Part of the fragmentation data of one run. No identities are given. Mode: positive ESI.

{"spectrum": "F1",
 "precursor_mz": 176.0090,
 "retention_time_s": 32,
 "ions": [[76.9985, 0.206], [77.9868, 0.129], [86.0043, 0.467], [86.0794, 0.073], [86.9925, 0.084], [95.0090, 1.000], [96.0026, 0.082], [99.0066, 0.055], [104.0126, 0.583], [106.9946, 0.117], [107.9914, 0.174], [108.0128, 0.082], [116.0045, 0.267], [118.9928, 0.078], [120.0008, 0.066], [120.9664, 0.061], [125.0084, 0.116], [137.0016, 0.051], [145.9996, 0.094], [157.0056, 0.056]]}

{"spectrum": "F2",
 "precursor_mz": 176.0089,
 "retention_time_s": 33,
 "ions": [[77.9782, 0.043], [86.0024, 0.477], [86.9928, 0.082], [95.0087, 1.000], [104.0124, 0.323], [107.0015, 0.076], [116.0059, 0.331], [118.9889, 0.041], [125.0087, 0.125], [146.0056, 0.062]]}

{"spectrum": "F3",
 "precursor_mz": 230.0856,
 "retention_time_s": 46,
 "ions": [[79.0207, 0.220], [107.0483, 1.000], [152.0708, 0.423]]}

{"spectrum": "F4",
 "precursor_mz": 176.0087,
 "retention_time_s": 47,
 "ions": [[76.9937, 0.070], [77.9858, 0.123], [86.0027, 0.128], [86.9967, 0.071], [95.0085, 1.000], [104.0137, 0.168], [106.9938, 0.045], [109.9845, 0.044], [110.0317, 0.069], [116.0053, 0.118], [116.9965, 0.060], [118.9910, 0.049], [137.9624, 0.044], [146.0067, 0.136]]}

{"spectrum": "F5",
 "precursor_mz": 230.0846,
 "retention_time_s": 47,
 "ions": [[79.0211, 0.229], [79.0540, 0.060], [107.0488, 1.000], [152.0702, 0.528]]}

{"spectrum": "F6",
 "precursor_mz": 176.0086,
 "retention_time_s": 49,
 "ions": [[69.9873, 0.045], [76.9968, 0.084], [86.0033, 0.385], [95.0094, 1.000], [96.0060, 0.228], [100.9892, 0.072], [104.0143, 0.534], [106.9998, 0.134], [116.0057, 0.616], [125.0112, 0.169], [136.9987, 0.106], [146.0031, 0.090]]}

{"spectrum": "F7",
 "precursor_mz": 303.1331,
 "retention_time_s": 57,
 "ions": [[79.0526, 0.041], [107.0259, 0.043], [107.0492, 0.971], [108.0582, 0.109], [134.0586, 0.090], [137.0123, 0.065], [152.0717, 1.000], [153.0706, 0.107], [155.0258, 0.141], [156.0189, 0.042], [157.0147, 0.054], [162.9502, 0.044], [194.0471, 0.044], [225.0038, 0.046], [243.0168, 0.051]]}

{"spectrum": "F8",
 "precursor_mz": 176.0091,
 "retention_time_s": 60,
 "ions": [[76.9999, 0.185], [77.9864, 0.063], [86.0043, 0.842], [86.9924, 0.065], [95.0097, 1.000], [95.9980, 0.178], [100.0194, 0.063], [102.9512, 0.095], [104.0139, 0.490], [107.0023, 0.117], [108.0100, 0.060], [108.9950, 0.130], [109.9878, 0.063], [116.0048, 0.243], [118.9454, 0.090], [120.9626, 0.042], [125.0108, 0.053], [126.0151, 0.081], [136.9988, 0.095], [146.0095, 0.071]]}

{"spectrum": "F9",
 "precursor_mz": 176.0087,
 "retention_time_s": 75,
 "ions": [[76.9980, 0.141], [77.9875, 0.053], [85.9771, 0.049], [86.0009, 0.448], [86.9942, 0.094], [95.0085, 1.000], [95.9943, 0.088], [104.0148, 0.352], [106.9974, 0.040], [107.9885, 0.043], [115.9803, 0.062], [116.0050, 0.539], [116.0571, 0.055], [118.0005, 0.059], [137.0017, 0.050], [146.0087, 0.133]]}

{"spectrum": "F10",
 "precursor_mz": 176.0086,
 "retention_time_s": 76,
 "ions": [[77.0022, 0.057], [85.9852, 0.090], [86.0037, 0.336], [86.9901, 0.092], [87.0056, 0.061], [87.9256, 0.066], [87.9857, 0.045], [95.0092, 1.000], [95.9971, 0.222], [100.9825, 0.062], [104.0129, 0.632], [108.0076, 0.048], [116.0027, 0.208]]}

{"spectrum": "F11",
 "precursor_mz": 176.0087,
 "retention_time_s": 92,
 "ions": [[77.9734, 0.067], [77.9941, 0.047], [86.0026, 0.162], [86.9926, 0.079], [95.0088, 1.000], [95.9943, 0.065], [104.0135, 0.247], [106.9980, 0.064], [108.0122, 0.056], [108.9938, 0.086], [116.0061, 0.255], [146.0070, 0.075]]}

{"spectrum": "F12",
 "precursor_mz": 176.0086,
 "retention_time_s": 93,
 "ions": [[76.9977, 0.283], [86.0030, 0.546], [86.9931, 0.190], [87.9957, 0.046], [95.0086, 1.000], [95.9969, 0.060], [97.0018, 0.076], [97.9880, 0.097], [100.9854, 0.080], [104.0145, 0.595], [107.0019, 0.166], [116.0055, 0.439], [116.9973, 0.052], [125.0086, 0.097], [146.0096, 0.071]]}

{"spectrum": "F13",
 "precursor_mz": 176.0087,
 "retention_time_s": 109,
 "ions": [[77.9888, 0.053], [86.0033, 0.540], [86.9934, 0.074], [87.9947, 0.066], [94.9151, 0.059], [94.9839, 0.059], [95.0083, 1.000], [95.1002, 0.063], [96.0012, 0.198], [104.0139, 0.521], [116.0041, 0.055], [118.9930, 0.081]]}

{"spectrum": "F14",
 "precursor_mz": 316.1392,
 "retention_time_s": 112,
 "ions": [[81.0322, 0.041], [85.0287, 0.055], [91.0542, 1.000], [97.0298, 0.199], [145.0476, 0.137], [238.2135, 0.111], [238.9712, 0.045], [262.8012, 0.054], [263.1062, 0.043]]}

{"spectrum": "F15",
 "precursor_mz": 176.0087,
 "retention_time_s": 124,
 "ions": [[76.9982, 0.159], [86.0033, 0.311], [86.0671, 0.085], [86.9950, 0.085], [95.0089, 1.000], [104.0131, 0.231], [116.0053, 0.295], [116.9964, 0.082], [125.0083, 0.146], [137.0053, 0.081], [137.9649, 0.083], [146.0113, 0.114]]}

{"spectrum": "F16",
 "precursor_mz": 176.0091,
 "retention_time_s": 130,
 "ions": [[76.9982, 0.090], [85.9789, 0.045], [86.0017, 0.286], [95.0093, 1.000], [96.0041, 0.062], [104.0150, 0.230], [107.0021, 0.047], [115.9859, 0.061], [116.0059, 0.301], [125.0097, 0.099], [146.0089, 0.238]]}

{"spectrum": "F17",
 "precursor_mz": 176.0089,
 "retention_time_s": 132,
 "ions": [[69.9902, 0.049], [76.9960, 0.060], [86.0035, 0.337], [86.0989, 0.041], [86.9917, 0.143], [91.0656, 0.048], [95.0089, 1.000], [95.9999, 0.218], [104.0134, 0.344], [105.0136, 0.041], [107.0012, 0.148], [116.0057, 0.276], [125.0121, 0.064], [146.0073, 0.093]]}

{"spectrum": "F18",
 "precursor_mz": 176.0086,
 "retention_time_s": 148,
 "ions": [[76.9956, 0.098], [77.9803, 0.050], [77.9929, 0.063], [81.9954, 0.047], [86.0032, 0.563], [86.9948, 0.123], [95.0087, 1.000], [96.0035, 0.129], [104.0148, 0.459], [116.0054, 0.351], [117.9989, 0.043], [125.0114, 0.103], [146.0079, 0.123]]}

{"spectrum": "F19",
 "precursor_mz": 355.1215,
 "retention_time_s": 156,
 "ions": [[79.0207, 0.270], [103.0543, 0.105], [131.0493, 0.528], [159.0438, 0.053], [189.0541, 1.000], [190.0582, 0.043], [203.0695, 0.130], [231.1022, 0.709], [232.1033, 0.055]]}

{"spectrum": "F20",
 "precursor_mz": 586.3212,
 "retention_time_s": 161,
 "ions": [[119.0831, 0.208], [129.0681, 0.287], [135.0508, 0.218], [143.0838, 1.000], [145.0597, 0.221], [159.0808, 0.220], [167.0853, 0.326], [173.0967, 0.382], [179.0823, 0.304], [181.0990, 0.334], [183.1154, 0.249], [195.1153, 0.227], [199.1131, 0.250], [211.1131, 0.387], [213.1311, 0.305], [221.1358, 0.200], [226.1350, 0.229], [229.1201, 0.200], [269.1628, 0.200], [283.1717, 0.296], [299.1650, 0.534], [301.1804, 0.316], [311.1665, 0.949], [312.1631, 0.265], [329.1720, 0.926], [347.1876, 0.543], [371.1754, 0.250], [431.2424, 0.208]]}

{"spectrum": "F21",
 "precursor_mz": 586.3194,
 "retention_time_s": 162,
 "ions": [[105.0678, 0.263], [129.0700, 0.318], [143.0830, 0.613], [145.0961, 0.210], [156.0956, 0.237], [157.1013, 0.364], [169.1026, 0.245], [171.0818, 0.428], [173.0945, 0.453], [175.0725, 0.249], [180.0938, 0.234], [181.0988, 0.301], [187.1085, 0.235], [189.0541, 0.354], [195.0896, 0.266], [195.1147, 0.281], [213.0955, 0.298], [213.1370, 0.241], [223.1109, 0.355], [241.1238, 0.400], [259.1317, 0.379], [261.1184, 0.209], [293.1518, 0.340], [299.1649, 0.330], [301.1822, 0.341], [311.1637, 0.460], [329.1754, 1.000], [473.2554, 0.401]]}

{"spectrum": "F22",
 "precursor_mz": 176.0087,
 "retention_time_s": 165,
 "ions": [[69.9862, 0.043], [72.9390, 0.069], [80.0275, 0.043], [86.0035, 0.271], [86.9926, 0.141], [95.0093, 1.000], [95.9967, 0.076], [104.0131, 0.433], [106.9994, 0.105], [116.0051, 0.183], [116.9999, 0.042], [118.0049, 0.067], [124.9820, 0.051], [126.0035, 0.049], [146.0070, 0.130]]}

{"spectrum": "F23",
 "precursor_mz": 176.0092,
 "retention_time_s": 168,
 "ions": [[73.9806, 0.043], [76.9992, 0.101], [78.0182, 0.044], [86.0032, 0.684], [86.9921, 0.186], [91.9778, 0.041], [95.0095, 1.000], [96.0042, 0.050], [104.0149, 0.292], [107.0047, 0.055], [107.9890, 0.041], [116.0069, 0.514], [125.0097, 0.115], [137.0060, 0.049], [146.0085, 0.070]]}

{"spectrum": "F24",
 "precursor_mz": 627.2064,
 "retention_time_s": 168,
 "ions": [[131.0484, 0.110], [145.0280, 0.072], [149.0601, 0.091], [163.0386, 0.047], [177.0549, 1.000], [178.0581, 0.073], [189.0545, 0.364], [190.0576, 0.060], [203.0360, 0.069], [203.0713, 0.055], [231.1013, 0.197]]}

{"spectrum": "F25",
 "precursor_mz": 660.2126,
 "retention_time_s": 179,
 "ions": [[189.0539, 0.323], [190.0557, 0.048], [231.1004, 0.079], [341.0992, 1.000], [342.1028, 0.300]]}

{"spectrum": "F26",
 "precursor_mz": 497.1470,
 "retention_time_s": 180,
 "ions": [[131.0503, 0.220], [161.0571, 0.059], [189.0540, 1.000], [190.0558, 0.060], [203.0682, 0.103], [231.1019, 0.333], [333.0580, 0.058], [357.0580, 0.066], [375.0738, 0.042], [417.0873, 0.195]]}

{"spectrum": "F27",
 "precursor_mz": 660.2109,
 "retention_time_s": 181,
 "ions": [[189.0542, 0.334], [231.0990, 0.077], [341.1004, 1.000], [342.1052, 0.275]]}

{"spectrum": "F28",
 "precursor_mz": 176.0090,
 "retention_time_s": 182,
 "ions": [[76.9986, 0.139], [86.0019, 0.391], [95.0089, 1.000], [96.0058, 0.092], [104.0134, 0.297], [116.0045, 0.146], [125.0101, 0.087], [146.0065, 0.151]]}

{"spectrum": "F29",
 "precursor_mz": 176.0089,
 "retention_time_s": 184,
 "ions": [[76.9981, 0.171], [78.9982, 0.055], [86.0029, 0.554], [86.9897, 0.062], [95.0089, 1.000], [95.9958, 0.108], [100.0241, 0.078], [104.0152, 0.576], [107.0059, 0.085], [108.9910, 0.049], [116.0069, 0.510], [118.0058, 0.106], [125.0107, 0.162], [137.0027, 0.051], [146.0055, 0.072]]}

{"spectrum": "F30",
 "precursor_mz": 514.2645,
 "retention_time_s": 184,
 "ions": [[91.0534, 0.134], [119.0519, 0.102], [127.0817, 0.085], [135.0445, 0.101], [141.0963, 0.135], [142.0779, 0.410], [143.0878, 0.094], [145.1029, 0.140], [157.1002, 0.275], [158.0784, 0.092], [170.0732, 0.110], [185.0955, 0.165], [187.1114, 0.094], [193.0986, 0.091], [197.0919, 0.086], [201.0934, 0.085], [203.1062, 0.194], [213.0885, 0.122], [215.1083, 0.095], [229.1260, 0.231], [257.1154, 0.365], [258.1177, 0.116], [275.1268, 1.000], [276.1371, 0.168], [293.1386, 0.146], [359.1855, 0.425], [377.1929, 0.255], [394.2113, 0.199]]}

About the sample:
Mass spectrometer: Maxis II HD Bruker q-TOF
Preparation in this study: Pooled pure compounds per plate column, analysed by LC-ESI-MS/MS on a Maxis II HD Bruker q-TOF in positive mode with one LC method.
Run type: standard
Material: N-formyl-2-(4-hydroxyphenyl)acetamide
Title: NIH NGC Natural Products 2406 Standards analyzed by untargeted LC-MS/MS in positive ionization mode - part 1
